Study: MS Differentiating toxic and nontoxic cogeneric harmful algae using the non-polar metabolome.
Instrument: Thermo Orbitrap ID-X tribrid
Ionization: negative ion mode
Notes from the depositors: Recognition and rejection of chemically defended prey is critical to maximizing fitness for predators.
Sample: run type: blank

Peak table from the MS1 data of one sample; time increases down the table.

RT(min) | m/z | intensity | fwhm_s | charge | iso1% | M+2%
9.03 | 339.007 | 5.6e4 | 18 | - | - | -
9.03 | 262.995 | 5.4e4 | 6 | - | - | -
9.03 | 521.915 | 5.4e4 | 42 | - | - | -
9.03 | 547.059 | 4.4e4 | 3 | - | - | -
9.03 | 557.005 | 4.2e4 | 6 | - | - | -
9.03 | 996.823 | 4.2e4 | 12 | - | - | -
9.03 | 369.035 | 4.1e4 | 19 | - | - | -
9.03 | 248.996 | 4.1e4 | 45 | - | - | -
9.03 | 321.017 | 4.1e4 | 7 | - | - | -
9.03 | 411.026 | 4.1e4 | 8 | - | - | -
9.04 | 173.435 | 7.4e4 | 56 | - | - | -
9.04 | 471.009 | 4.9e4 | 50 | - | - | -
9.04 | 657.055 | 4.5e4 | 59 | - | - | -
9.04 | 232.985 | 4.1e4 | 12 | - | - | -
9.04 | 809.042 | 4.1e4 | 11 | - | - | -
9.05 | 807.046 | 6.0e4 | 45 | - | - | -
9.05 | 351.008 | 5.7e4 | 7 | - | - | -
9.05 | 298.996 | 4.8e4 | 11 | - | - | -
9.06 | 928.835 | 6.4e4 | 56 | - | - | -
9.06 | 280.986 | 5.2e4 | 5 | - | - | -
9.06 | 543.027 | 4.8e4 | 16 | - | - | -
9.06 | 346.993 | 4.5e4 | 30 | - | - | -
9.06 | 1566.967 | 4.4e4 | 32 | - | - | -
9.06 | 266.987 | 4.3e4 | 32 | - | - | -
9.07 | 401.005 | 6.3e4 | 4 | - | - | -
9.07 | 840.790 | 5.4e4 | 67 | - | - | -
9.07 | 331.002 | 4.5e4 | 3 | - | - | -
9.07 | 319.001 | 4.1e4 | 3 | - | - | -
9.09 | 356.998 | 5.8e4 | 3 | - | - | -
9.09 | 563.015 | 4.2e4 | 4 | - | - | -
9.10 | 245.003 | 4.0e4 | 21 | - | - | -
9.11 | 918.807 | 6.9e4 | 66 | - | - | -
9.11 | 687.008 | 4.0e4 | 13 | - | - | -
9.12 | 709.048 | 5.2e4 | 7 | - | - | -
9.13 | 262.995 | 5.3e4 | 7 | - | - | -
9.13 | 421.011 | 4.4e4 | 16 | - | - | -
9.13 | 431.032 | 4.0e4 | 9 | - | - | -
9.14 | 186.999 | 4.6e4 | 27 | - | - | -
9.15 | 850.819 | 1.0e5 | 66 | - | - | -
9.15 | 368.998 | 6.2e4 | 2 | - | - | -
9.15 | 351.008 | 5.5e4 | 9 | - | - | -
9.15 | 488.999 | 4.2e4 | 8 | - | - | -
9.15 | 331.002 | 4.2e4 | 7 | - | - | -
9.15 | 356.998 | 5.7e4 | 7 | - | - | -
9.15 | 401.004 | 4.7e4 | 3 | - | - | -
9.15 | 319.001 | 4.5e4 | 7 | - | - | -
9.16 | 267.007 | 4.7e4 | 18 | - | - | -
9.16 | 337.009 | 4.6e4 | 31 | - | - | -
9.16 | 711.046 | 4.1e4 | 7 | - | - | -
9.17 | 264.991 | 4.5e4 | 42 | - | - | -
9.19 | 296.997 | 4.2e4 | 13 | - | - | -
9.19 | 427.021 | 4.2e4 | 4 | - | - | -
9.19 | 469.913 | 4.1e4 | 9 | - | - | -
9.20 | 298.996 | 4.8e4 | 9 | - | - | -
9.22 | 577.011 | 4.7e4 | 16 | - | - | -
9.22 | 731.034 | 4.2e4 | 11 | - | - | -
9.22 | 573.036 | 4.2e4 | 6 | - | - | -
9.23 | 1765.951 | 5.0e4 | 8 | - | - | -
9.23 | 567.026 | 4.2e4 | 17 | - | - | -
9.23 | 921.056 | 4.1e4 | 16 | - | - | -
9.25 | 783.027 | 4.4e4 | 14 | - | - | -
9.25 | 605.887 | 4.3e4 | 7 | - | - | -
9.25 | 777.036 | 4.1e4 | 51 | - | - | -
9.26 | 262.995 | 6.0e4 | 7 | - | - | -
9.27 | 693.035 | 7.5e4 | 30 | - | - | -
9.27 | 194.989 | 5.9e4 | 5 | - | - | -
9.27 | 401.005 | 5.3e4 | 8 | - | - | -
9.27 | 339.008 | 4.7e4 | 7 | - | - | -
9.27 | 577.048 | 4.2e4 | 9 | - | - | -
9.27 | 431.032 | 4.2e4 | 22 | - | - | -
9.27 | 327.007 | 4.0e4 | 14 | - | - | -
9.27 | 279.006 | 4.4e4 | 10 | - | - | -
9.27 | 625.029 | 4.0e4 | 7 | - | - | -
9.28 | 1165.989 | 4.5e4 | 15 | - | - | -
9.28 | 719.014 | 4.5e4 | 43 | - | - | -
9.28 | 319.002 | 4.4e4 | 3 | - | - | -
9.28 | 336.992 | 4.1e4 | 6 | - | - | -
9.28 | 595.021 | 4.1e4 | 4 | - | - | -
9.29 | 439.002 | 4.2e4 | 9 | - | - | -
9.30 | 318.982 | 7.3e4 | 51 | - | - | -
9.30 | 811.058 | 5.2e4 | 67 | - | - | -
9.30 | 599.013 | 4.7e4 | 51 | - | - | -
9.30 | 709.031 | 4.0e4 | 4 | - | - | -
9.31 | 511.021 | 4.9e4 | 32 | - | - | -
9.31 | 401.042 | 4.7e4 | 15 | - | - | -
9.31 | 767.053 | 4.4e4 | 7 | - | - | -
9.31 | 480.993 | 4.3e4 | 17 | - | - | -
9.32 | 1765.952 | 4.7e4 | 14 | - | - | -
9.33 | 333.018 | 5.0e4 | 37 | - | - | -
9.34 | 262.995 | 5.3e4 | 3 | - | - | -
9.35 | 627.045 | 5.8e4 | 144 | - | - | -
9.35 | 371.014 | 5.5e4 | 39 | - | - | -
9.35 | 230.989 | 5.3e4 | 27 | - | - | -
9.35 | 723.027 | 5.1e4 | 12 | - | - | -
9.35 | 427.021 | 4.9e4 | 7 | - | - | -
9.35 | 739.058 | 4.4e4 | 65 | - | - | -
9.35 | 301.011 | 4.3e4 | 4 | - | - | -
9.35 | 502.995 | 4.3e4 | 12 | - | - | -
9.35 | 673.030 | 4.3e4 | 42 | - | - | -
9.35 | 711.046 | 4.2e4 | 4 | - | - | -
